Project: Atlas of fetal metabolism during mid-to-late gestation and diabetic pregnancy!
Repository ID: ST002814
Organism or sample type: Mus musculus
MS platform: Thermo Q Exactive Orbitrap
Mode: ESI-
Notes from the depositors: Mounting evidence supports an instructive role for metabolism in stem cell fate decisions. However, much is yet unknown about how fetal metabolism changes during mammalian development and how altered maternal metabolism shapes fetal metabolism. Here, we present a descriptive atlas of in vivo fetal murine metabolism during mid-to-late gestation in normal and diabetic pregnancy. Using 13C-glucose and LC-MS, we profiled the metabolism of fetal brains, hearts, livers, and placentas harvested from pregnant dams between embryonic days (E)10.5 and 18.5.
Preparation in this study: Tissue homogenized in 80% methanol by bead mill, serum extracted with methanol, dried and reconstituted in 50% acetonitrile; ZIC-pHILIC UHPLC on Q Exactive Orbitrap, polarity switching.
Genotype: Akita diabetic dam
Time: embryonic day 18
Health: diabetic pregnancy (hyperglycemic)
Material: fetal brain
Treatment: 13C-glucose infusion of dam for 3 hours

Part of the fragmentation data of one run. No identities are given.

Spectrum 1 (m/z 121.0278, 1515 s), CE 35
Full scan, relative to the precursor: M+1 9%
Tall (above 20% of base peak) | 93.0329,94.9912,121.0279
Medium (5-20%) | 54.0651,66.9192,87.0951,94.0278

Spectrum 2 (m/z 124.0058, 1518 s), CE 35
Tall (above 20% of base peak) | 55.3539,62.6222,79.9558,89.6633,124.0057

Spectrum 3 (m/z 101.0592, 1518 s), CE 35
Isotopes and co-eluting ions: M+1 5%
Tall (above 20% of base peak) | 56.9943,60.9916,101.0591
Medium (5-20%) | 99.0412
Short (below 5%) | 61.9869,73.0280

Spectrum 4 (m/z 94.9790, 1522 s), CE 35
Tall (above 20% of base peak) | 76.9684,94.9790

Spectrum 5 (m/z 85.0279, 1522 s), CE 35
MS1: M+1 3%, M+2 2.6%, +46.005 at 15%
Tall (above 20% of base peak) | 85.0279
Medium (5-20%) | 71.1926,77.6624

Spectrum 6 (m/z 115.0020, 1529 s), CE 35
Tall (above 20% of base peak) | 71.0123
Medium (5-20%) | 68.9941,71.0487,115.0020
Short (below 5%) | 66.9717,97.0281

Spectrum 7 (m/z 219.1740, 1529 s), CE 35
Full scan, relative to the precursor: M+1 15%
Tall (above 20% of base peak) | 219.1741
Short (below 5%) | 219.0780,219.1146,219.2195,219.2589

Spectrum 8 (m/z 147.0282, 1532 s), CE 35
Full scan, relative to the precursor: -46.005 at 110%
Tall (above 20% of base peak) | 59.9881,66.0593,68.9023,68.9945,73.0698,147.0284

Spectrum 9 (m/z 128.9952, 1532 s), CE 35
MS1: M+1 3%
Tall (above 20% of base peak) | 58.9923,68.9942,128.9952
Medium (5-20%) | 85.0277
Short (below 5%) | 71.9072,98.9362

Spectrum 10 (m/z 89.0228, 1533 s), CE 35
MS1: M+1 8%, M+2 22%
Tall (above 20% of base peak) | 89.0228
Medium (5-20%) | 73.0099
Short (below 5%) | 59.0122

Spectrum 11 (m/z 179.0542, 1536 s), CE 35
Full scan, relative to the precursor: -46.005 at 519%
Tall (above 20% of base peak) | 68.0627,87.0071,163.2090,175.8455,179.0542

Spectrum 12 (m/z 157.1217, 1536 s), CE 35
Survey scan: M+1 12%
Tall (above 20% of base peak) | 157.1218
Medium (5-20%) | 113.0590
Short (below 5%) | 53.0589,54.0638,77.0332,90.9697,119.1319,129.0536

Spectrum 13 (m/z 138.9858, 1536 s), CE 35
Tall (above 20% of base peak) | 63.9402,73.0280,78.9575,105.0693,113.9334

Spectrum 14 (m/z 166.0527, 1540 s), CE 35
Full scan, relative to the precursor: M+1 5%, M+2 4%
Tall (above 20% of base peak) | 79.9557,166.0527
Medium (5-20%) | 68.9942
Short (below 5%) | 80.9635,122.9657

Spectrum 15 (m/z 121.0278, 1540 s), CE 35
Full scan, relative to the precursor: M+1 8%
Tall (above 20% of base peak) | 94.9916,121.0278
Medium (5-20%) | 93.0330,97.0976

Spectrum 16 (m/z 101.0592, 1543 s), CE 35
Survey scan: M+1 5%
Tall (above 20% of base peak) | 56.9943,60.9916,101.0592
Medium (5-20%) | 99.0413
Short (below 5%) | 61.9868,73.0282

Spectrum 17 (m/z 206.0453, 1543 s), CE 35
Tall (above 20% of base peak) | 166.0528
Medium (5-20%) | 79.9557

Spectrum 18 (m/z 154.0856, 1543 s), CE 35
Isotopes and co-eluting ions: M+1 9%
Tall (above 20% of base peak) | 154.0860
Medium (5-20%) | 75.0910,124.0151,127.0249

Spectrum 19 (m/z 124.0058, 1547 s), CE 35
Tall (above 20% of base peak) | 75.0440,79.9561,124.0053

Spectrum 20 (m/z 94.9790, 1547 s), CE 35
Tall (above 20% of base peak) | 76.9684,94.9790

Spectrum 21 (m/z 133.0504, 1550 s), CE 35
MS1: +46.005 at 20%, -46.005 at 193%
Tall (above 20% of base peak) | 133.0506
Medium (5-20%) | 68.9942

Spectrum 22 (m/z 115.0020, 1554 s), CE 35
Tall (above 20% of base peak) | 71.0123
Medium (5-20%) | 59.0125,68.9942,71.0486,115.0022
Short (below 5%) | 108.1171

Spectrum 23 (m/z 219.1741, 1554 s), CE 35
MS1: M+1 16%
Tall (above 20% of base peak) | 219.1742
Short (below 5%) | 219.0920,219.1144,219.1397,219.2117,219.2176,219.2699

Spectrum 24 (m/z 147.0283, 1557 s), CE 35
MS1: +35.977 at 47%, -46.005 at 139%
Tall (above 20% of base peak) | 61.9170,134.0689,147.0279

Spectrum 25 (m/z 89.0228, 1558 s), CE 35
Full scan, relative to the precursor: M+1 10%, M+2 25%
Tall (above 20% of base peak) | 89.0228
Medium (5-20%) | 73.0099
Short (below 5%) | 70.9908,71.0121

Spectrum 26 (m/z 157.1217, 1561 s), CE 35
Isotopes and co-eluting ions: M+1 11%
Tall (above 20% of base peak) | 157.1219
Medium (5-20%) | 90.9698,113.0594
Short (below 5%) | 64.0683,78.9065,134.9717

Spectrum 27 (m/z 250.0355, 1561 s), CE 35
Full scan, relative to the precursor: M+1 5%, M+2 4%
Tall (above 20% of base peak) | 166.0528
Short (below 5%) | 79.9557,166.0319

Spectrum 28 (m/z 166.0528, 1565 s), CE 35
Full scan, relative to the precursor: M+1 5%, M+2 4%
Tall (above 20% of base peak) | 79.9557,166.0528
Medium (5-20%) | 68.9942
Short (below 5%) | 80.9635,122.9658

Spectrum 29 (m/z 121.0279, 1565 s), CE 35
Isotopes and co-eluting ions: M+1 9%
Tall (above 20% of base peak) | 93.0328,94.9913,121.0279
Medium (5-20%) | 79.9561

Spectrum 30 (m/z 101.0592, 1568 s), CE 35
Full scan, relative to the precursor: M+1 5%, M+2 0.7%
Tall (above 20% of base peak) | 56.9943,60.9916,101.0591
Short (below 5%) | 61.9869,73.0278,99.0409
